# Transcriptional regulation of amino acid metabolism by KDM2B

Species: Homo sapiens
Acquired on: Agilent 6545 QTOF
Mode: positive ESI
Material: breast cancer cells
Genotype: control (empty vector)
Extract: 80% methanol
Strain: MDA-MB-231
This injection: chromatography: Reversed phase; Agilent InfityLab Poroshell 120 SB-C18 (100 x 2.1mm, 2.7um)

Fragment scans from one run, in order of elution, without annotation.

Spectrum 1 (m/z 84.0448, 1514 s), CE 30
m/e,rel. int.
55.055,148
56.050,1736
71.952,66
84.045,9999

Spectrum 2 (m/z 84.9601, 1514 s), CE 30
m/e,rel. int.
56.050,9999
57.054,655
67.055,441
68.025,278
71.952,791
84.960,2436

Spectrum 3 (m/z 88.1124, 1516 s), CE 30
m/e,rel. int.
56.051,381
60.046,221
68.050,279
70.066,9999
71.069,276
72.045,278
72.999,848

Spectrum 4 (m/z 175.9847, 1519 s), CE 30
m/e,rel. int.
88.022,9999
89.025,311
114.957,757
115.964,562
116.973,346
117.980,769
130.033,9013
131.036,634
132.967,308
161.009,331

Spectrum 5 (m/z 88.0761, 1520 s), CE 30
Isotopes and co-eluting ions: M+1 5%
m/e,rel. int.
56.050,58
68.050,88
70.066,2588
72.999,202
88.076,9999

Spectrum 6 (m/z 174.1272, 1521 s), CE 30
m/e,rel. int.
72.938,1182
88.022,9999
113.964,2086
116.967,737
130.033,9335
130.981,830
141.958,1005
159.013,4917
160.014,1313
174.127,6186

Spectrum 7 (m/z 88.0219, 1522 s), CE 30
m/e,rel. int.
56.050,334
58.066,241
68.050,250
69.071,228
70.066,9999
72.999,955

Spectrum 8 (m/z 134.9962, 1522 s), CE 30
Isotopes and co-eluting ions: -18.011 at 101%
m/e,rel. int.
55.935,3012
84.960,8249
90.948,3071
91.055,6335
95.049,5484
97.008,4066
104.089,2994
107.049,9999

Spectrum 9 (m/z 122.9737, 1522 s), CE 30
m/e,rel. int.
79.055,4539
80.050,9999
81.071,3086
90.904,3005
95.049,8126
96.045,3865

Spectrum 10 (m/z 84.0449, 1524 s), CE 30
m/e,rel. int.
55.055,110
56.050,2003
56.966,51
71.952,65
84.045,9999

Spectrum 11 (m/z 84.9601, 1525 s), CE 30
m/e,rel. int.
56.050,9999
56.966,652
67.055,296
68.025,305
71.952,955
84.960,2897

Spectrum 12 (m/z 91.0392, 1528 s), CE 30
m/e,rel. int.
55.935,918
70.066,507
72.082,9999
72.938,1694
74.061,397

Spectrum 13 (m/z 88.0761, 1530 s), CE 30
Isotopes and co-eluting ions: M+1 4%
m/e,rel. int.
56.050,68
68.050,57
70.066,2484
72.999,219
88.076,9999

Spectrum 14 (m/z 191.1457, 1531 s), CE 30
m/e,rel. int.
57.071,7031
59.050,3730
93.037,5185
105.935,1960
128.951,9999
135.083,3623
145.967,3964
146.962,3171
149.961,2372
177.956,4296

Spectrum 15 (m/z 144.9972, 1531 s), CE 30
m/e,rel. int.
67.911,4929
99.044,9999
130.983,7699

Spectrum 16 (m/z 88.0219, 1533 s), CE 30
m/e,rel. int.
56.050,380
58.066,212
68.050,268
70.066,9999
72.999,910

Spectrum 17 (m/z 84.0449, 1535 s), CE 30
m/e,rel. int.
55.055,141
56.050,1898
56.966,57
71.952,138
84.045,9999

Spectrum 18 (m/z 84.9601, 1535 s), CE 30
m/e,rel. int.
56.050,9999
56.966,623
67.055,344
68.025,292
71.953,1119
84.960,3453

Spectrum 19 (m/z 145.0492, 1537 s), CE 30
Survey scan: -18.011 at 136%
m/e,rel. int.
63.977,3100
69.926,9999
99.044,3452
120.080,2993

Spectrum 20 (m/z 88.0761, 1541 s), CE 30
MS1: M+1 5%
m/e,rel. int.
56.051,93
58.066,68
68.050,87
70.066,2629
72.999,256
88.076,9999

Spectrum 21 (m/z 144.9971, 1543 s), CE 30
m/e,rel. int.
90.977,6318
98.061,6337
99.045,8134
100.096,5639
118.968,7270
130.981,9999
144.998,9086

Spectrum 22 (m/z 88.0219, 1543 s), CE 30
m/e,rel. int.
56.050,389
58.066,202
60.045,200
68.050,268
70.066,9999
72.999,809

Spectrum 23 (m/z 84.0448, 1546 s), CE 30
m/e,rel. int.
55.055,164
56.050,2130
56.966,70
71.952,80
84.045,9999

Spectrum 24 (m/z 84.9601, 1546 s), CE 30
m/e,rel. int.
56.050,9999
56.966,791
68.025,357
71.953,928
84.960,3035

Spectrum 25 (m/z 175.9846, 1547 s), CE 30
m/e,rel. int.
88.022,9999
89.026,334
114.957,770
115.964,414
116.973,341
117.980,693
130.033,8705
131.036,481
132.967,323
161.009,289

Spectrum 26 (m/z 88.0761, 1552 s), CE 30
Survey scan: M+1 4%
m/e,rel. int.
56.050,86
60.045,67
68.050,74
70.066,2612
72.999,228
88.076,9999

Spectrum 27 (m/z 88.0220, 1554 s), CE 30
m/e,rel. int.
56.051,327
58.066,226
69.071,204
70.066,9999
72.999,783

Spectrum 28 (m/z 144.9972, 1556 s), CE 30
m/e,rel. int.
99.045,9999
100.076,4953
106.107,4267
117.959,5478
118.968,5932
144.998,7387

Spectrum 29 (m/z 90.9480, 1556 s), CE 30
m/e,rel. int.
53.030,277
60.045,487
70.066,451
72.082,9999
72.938,2798
73.085,469

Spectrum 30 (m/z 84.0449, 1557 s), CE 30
m/e,rel. int.
55.055,161
56.050,1979
56.966,60
71.952,93
84.045,9999

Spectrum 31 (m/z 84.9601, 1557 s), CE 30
m/e,rel. int.
56.050,9999
56.966,649
67.055,425
68.025,275
71.953,929
84.960,3003

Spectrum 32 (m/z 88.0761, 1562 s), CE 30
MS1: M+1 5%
m/e,rel. int.
56.050,91
70.066,2522
72.045,62
72.999,182
88.076,9999

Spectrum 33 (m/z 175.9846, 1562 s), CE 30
m/e,rel. int.
88.022,9999
89.026,278
114.957,790
115.964,469
116.973,379
117.980,643
130.033,9130
131.036,533
132.967,365
161.009,407

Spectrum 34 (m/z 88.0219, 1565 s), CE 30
m/e,rel. int.
56.050,278
58.066,204
69.071,242
70.066,9999
72.999,1195

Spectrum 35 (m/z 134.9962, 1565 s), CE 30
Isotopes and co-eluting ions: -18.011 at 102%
m/e,rel. int.
53.039,2602
55.935,3850
84.960,6088
91.055,3889
95.049,2922
95.884,2561
107.050,9999

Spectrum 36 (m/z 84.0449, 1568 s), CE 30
m/e,rel. int.
55.055,68
56.050,1944
71.952,67
84.045,9999

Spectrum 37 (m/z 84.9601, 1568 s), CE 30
m/e,rel. int.
56.050,9999
56.966,686
68.025,303
71.952,742
84.960,2633

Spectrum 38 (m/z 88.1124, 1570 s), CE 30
m/e,rel. int.
56.050,371
58.066,381
59.050,206
60.045,213
68.050,228
70.066,9999
71.069,234
72.045,390
72.999,1007

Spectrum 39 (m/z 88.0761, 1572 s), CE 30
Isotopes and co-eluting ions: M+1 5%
m/e,rel. int.
56.050,113
60.046,57
68.050,63
70.066,2433
72.999,191
88.076,9999

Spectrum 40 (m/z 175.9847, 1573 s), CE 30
m/e,rel. int.
86.007,278
88.022,9999
89.026,412
114.957,740
115.964,405
116.973,279
117.980,514
130.033,8266
131.036,590
161.009,325

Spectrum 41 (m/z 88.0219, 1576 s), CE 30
m/e,rel. int.
56.051,377
58.066,227
68.050,280
70.066,9999
72.999,991

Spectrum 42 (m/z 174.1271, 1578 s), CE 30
m/e,rel. int.
72.938,778
88.022,9999
113.964,1601
116.967,465
130.033,8730
141.958,812
159.013,3733
160.014,1182
161.009,480
174.127,4848

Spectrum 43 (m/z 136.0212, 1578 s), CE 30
m/e,rel. int.
55.935,222
66.971,211
79.939,209
89.126,204
90.948,257
91.055,1025
107.049,630
136.022,9999

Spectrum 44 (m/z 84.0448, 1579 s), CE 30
m/e,rel. int.
55.055,137
56.050,1908
71.952,87
84.045,9999

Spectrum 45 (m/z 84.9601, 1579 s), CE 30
m/e,rel. int.
56.050,9999
56.966,873
68.025,519
71.952,798
84.960,3152

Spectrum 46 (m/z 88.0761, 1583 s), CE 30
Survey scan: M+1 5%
m/e,rel. int.
56.050,86
58.066,60
68.050,53
70.066,2593
72.999,226
88.076,9999

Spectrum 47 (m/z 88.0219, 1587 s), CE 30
m/e,rel. int.
56.050,322
58.066,212
70.066,9999
72.999,851

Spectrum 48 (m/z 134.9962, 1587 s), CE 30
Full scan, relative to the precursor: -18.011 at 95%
m/e,rel. int.
79.055,3137
84.960,5247
91.055,5019
95.049,4422
107.049,9999

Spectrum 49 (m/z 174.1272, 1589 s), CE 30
m/e,rel. int.
72.938,903
88.022,9999
113.964,1827
116.967,665
130.033,8876
130.982,608
141.959,871
159.013,4404
160.014,1164
174.127,6039

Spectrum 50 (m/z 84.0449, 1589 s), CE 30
m/e,rel. int.
55.055,135
56.050,1861
71.952,57
84.045,9999

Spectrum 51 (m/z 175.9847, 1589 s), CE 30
m/e,rel. int.
88.022,9999
89.025,428
114.957,743
115.964,351
116.972,299
117.980,649
130.033,8432
131.036,455
132.967,254
161.009,400

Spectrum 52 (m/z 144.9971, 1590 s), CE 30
m/e,rel. int.
55.486,4038
69.110,4599
71.050,4209
71.448,9999
99.044,4309
99.609,4472
144.997,7397

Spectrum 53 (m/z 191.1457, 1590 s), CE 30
m/e,rel. int.
57.071,8559
59.050,4641
89.941,2824
93.037,6791
105.935,3286
128.951,9999
135.083,5478
145.966,3222
146.962,2968
177.957,6181

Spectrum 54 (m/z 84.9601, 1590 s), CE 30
m/e,rel. int.
53.003,259
55.055,276
56.050,9999
57.034,620
67.055,362
68.025,436
71.952,891
84.960,2821

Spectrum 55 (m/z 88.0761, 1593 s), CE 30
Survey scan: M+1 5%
m/e,rel. int.
56.050,88
58.066,59
68.050,88
69.071,58
70.066,2578
72.045,57
72.999,157
88.076,9999

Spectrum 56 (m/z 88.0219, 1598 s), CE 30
m/e,rel. int.
56.050,317
70.066,9999
72.999,1031

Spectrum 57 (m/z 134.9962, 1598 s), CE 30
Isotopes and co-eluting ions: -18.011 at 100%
m/e,rel. int.
59.005,1610
71.914,3606
84.960,5966
95.049,3921
107.049,9999

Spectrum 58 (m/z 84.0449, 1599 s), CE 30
m/e,rel. int.
55.055,147
56.050,1880
71.952,74
84.045,9999

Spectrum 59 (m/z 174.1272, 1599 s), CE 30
m/e,rel. int.
72.938,880
88.022,9999
90.948,589
113.964,1797
116.967,741
130.033,9521
141.958,850
159.013,4165
160.014,1341
174.127,5678

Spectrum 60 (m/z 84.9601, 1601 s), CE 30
m/e,rel. int.
56.050,9999
57.034,605
67.055,339
68.025,478
71.952,950
84.960,3376

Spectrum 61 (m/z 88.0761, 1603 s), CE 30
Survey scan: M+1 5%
m/e,rel. int.
56.050,78
58.066,63
68.050,64
70.066,2610
72.999,264
88.076,9999

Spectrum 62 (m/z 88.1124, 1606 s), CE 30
m/e,rel. int.
56.050,368
58.066,202
68.050,299
70.066,9999
72.045,253
72.999,779

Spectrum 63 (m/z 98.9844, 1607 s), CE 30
m/e,rel. int.
55.055,407
57.034,281
70.066,262
71.050,721
72.046,267
81.071,707
82.030,215
83.013,438
98.984,9999

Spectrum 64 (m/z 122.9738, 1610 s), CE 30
m/e,rel. int.
79.055,3683
80.050,9999
81.071,3144
90.904,2880
95.049,9415
96.045,3464

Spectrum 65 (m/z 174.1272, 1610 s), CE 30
m/e,rel. int.
72.938,1114
88.022,9999
113.964,2137
116.967,762
130.033,8671
130.981,663
141.958,1033
159.013,4826
160.014,1297
174.127,6357

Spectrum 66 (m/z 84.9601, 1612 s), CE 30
m/e,rel. int.
56.050,9999
56.966,827
67.055,300
68.025,288
71.952,621
84.960,2943

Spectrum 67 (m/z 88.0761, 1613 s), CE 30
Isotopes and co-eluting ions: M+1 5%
m/e,rel. int.
56.050,69
68.050,85
70.066,2632
72.999,261
88.076,9999

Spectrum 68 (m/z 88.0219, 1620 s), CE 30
m/e,rel. int.
56.050,334
58.066,222
68.050,284
69.071,219
70.066,9999
72.999,764

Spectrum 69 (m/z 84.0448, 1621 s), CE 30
m/e,rel. int.
55.055,152
56.050,1952
56.966,61
71.952,72
84.045,9999

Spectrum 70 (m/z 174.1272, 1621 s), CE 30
m/e,rel. int.
72.938,650
88.022,9999
113.964,1761
116.967,451
130.033,9208
130.982,404
141.958,578
159.013,3405
160.014,948
174.127,4548

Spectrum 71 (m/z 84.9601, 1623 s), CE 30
m/e,rel. int.
56.050,9999
56.966,656
67.055,407
68.025,312
71.952,840
84.960,2695

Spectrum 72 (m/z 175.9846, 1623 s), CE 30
m/e,rel. int.
86.007,233
88.022,9999
89.026,341
114.957,574
115.964,254
116.973,233
117.980,488
130.033,8588
131.036,524
132.967,232

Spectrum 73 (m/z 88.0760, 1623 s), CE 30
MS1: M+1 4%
m/e,rel. int.
56.050,105
58.066,77
68.050,70
70.066,2480
72.999,175
88.076,9999

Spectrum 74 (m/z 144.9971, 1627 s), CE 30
m/e,rel. int.
64.967,4145
71.050,3774
99.044,8915
112.011,3974
130.981,5034
144.997,9999

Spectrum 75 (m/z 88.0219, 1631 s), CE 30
m/e,rel. int.
56.050,364
58.066,235
69.071,248
70.066,9999
72.999,935

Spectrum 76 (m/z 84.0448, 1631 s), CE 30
m/e,rel. int.
55.055,141
56.050,1919
56.966,55
71.952,81
84.045,9999

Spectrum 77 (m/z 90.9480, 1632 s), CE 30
m/e,rel. int.
60.045,619
70.066,918
72.082,9999
72.938,2308

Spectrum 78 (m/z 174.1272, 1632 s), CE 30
m/e,rel. int.
72.938,711
88.022,9999
113.964,1669
116.967,649
130.033,8866
141.959,580
159.013,3703
160.014,994
161.009,502
174.127,5122

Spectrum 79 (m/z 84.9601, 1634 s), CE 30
m/e,rel. int.
56.050,9999
56.966,862
67.055,322
68.025,271
71.952,745
84.960,3240

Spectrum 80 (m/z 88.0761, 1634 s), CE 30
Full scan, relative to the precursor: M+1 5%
m/e,rel. int.
56.050,84
58.066,66
68.050,88
70.066,2546
72.999,219
88.076,9999

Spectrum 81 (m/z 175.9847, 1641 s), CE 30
m/e,rel. int.
88.022,9999
89.025,362
114.957,743
115.964,318
116.973,308
117.980,716
130.032,9032
131.036,598
132.967,287
161.009,298

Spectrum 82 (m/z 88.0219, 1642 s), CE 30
m/e,rel. int.
56.050,328
58.066,225
68.050,203
69.071,218
70.066,9999
72.999,814

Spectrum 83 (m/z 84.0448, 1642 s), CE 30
m/e,rel. int.
55.055,190
56.050,2073
56.966,68
71.952,93
84.045,9999

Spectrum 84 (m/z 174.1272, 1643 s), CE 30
m/e,rel. int.
72.938,873
88.022,9999
113.964,1855
116.967,558
130.033,8769
141.958,825
159.013,3654
160.014,1050
161.008,512
174.127,5546

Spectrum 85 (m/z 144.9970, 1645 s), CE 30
m/e,rel. int.
62.657,4226
68.889,4880
70.393,4360
72.767,7621
79.277,4431
85.287,3833
93.183,4834
144.998,9999

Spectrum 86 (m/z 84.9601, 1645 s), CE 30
m/e,rel. int.
53.003,298
56.050,9999
57.034,695
67.055,339
68.025,460
71.952,956
84.960,3262

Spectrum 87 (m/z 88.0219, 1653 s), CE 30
m/e,rel. int.
56.050,404
58.066,215
70.066,9999
72.999,853

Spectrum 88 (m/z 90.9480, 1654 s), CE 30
m/e,rel. int.
55.935,634
58.030,361
60.045,433
70.066,561
71.910,323
72.082,9999
72.938,2250
73.085,434
84.033,271

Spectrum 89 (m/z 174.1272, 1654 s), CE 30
m/e,rel. int.
72.938,1231
88.022,9999
113.964,2182
116.967,690
130.033,9545
141.959,942
159.013,5229
160.014,1451
161.008,583
174.127,6274

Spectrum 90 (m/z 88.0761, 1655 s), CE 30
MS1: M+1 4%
m/e,rel. int.
56.050,93
58.066,60
68.050,71
70.066,2644
72.999,273
88.076,9999

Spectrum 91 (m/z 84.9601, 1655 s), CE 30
m/e,rel. int.
56.050,9999
56.966,873
67.055,376
68.025,452
71.952,1035
84.960,2963

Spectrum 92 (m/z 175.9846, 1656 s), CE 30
m/e,rel. int.
86.007,275
88.022,9999
89.025,370
114.957,894
115.964,429
117.980,648
130.033,9018
131.036,470
132.967,345
161.009,329

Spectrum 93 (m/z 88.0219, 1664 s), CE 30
m/e,rel. int.
56.050,279
69.071,310
70.066,9999
72.999,841

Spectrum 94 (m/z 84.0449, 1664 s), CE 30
m/e,rel. int.
55.055,125
56.050,2070
56.966,78
71.952,89
84.045,9999

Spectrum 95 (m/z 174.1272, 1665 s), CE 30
m/e,rel. int.
72.938,828
88.022,9999
113.964,1720
116.967,504
130.033,8632
141.959,948
159.013,3969
160.014,1329
161.009,568
174.127,5883

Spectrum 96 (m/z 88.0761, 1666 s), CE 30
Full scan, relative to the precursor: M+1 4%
m/e,rel. int.
56.050,66
58.066,57
68.050,58
70.066,2602
72.999,212
88.076,9999

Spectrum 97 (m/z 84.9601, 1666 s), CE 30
m/e,rel. int.
56.050,9999
56.966,664
67.055,494
68.025,367
71.953,1052
84.960,3326

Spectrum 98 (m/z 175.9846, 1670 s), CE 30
m/e,rel. int.
88.022,9999
89.025,334
114.957,568
115.964,392
116.972,300
117.980,693
130.033,8647
131.036,494
132.967,243
161.009,429

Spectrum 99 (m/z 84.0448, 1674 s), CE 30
m/e,rel. int.
55.055,135
56.050,2053
56.966,71
71.952,105
84.045,9999

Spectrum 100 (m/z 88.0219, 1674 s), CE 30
m/e,rel. int.
56.051,291
68.050,249
70.066,9999
72.999,854
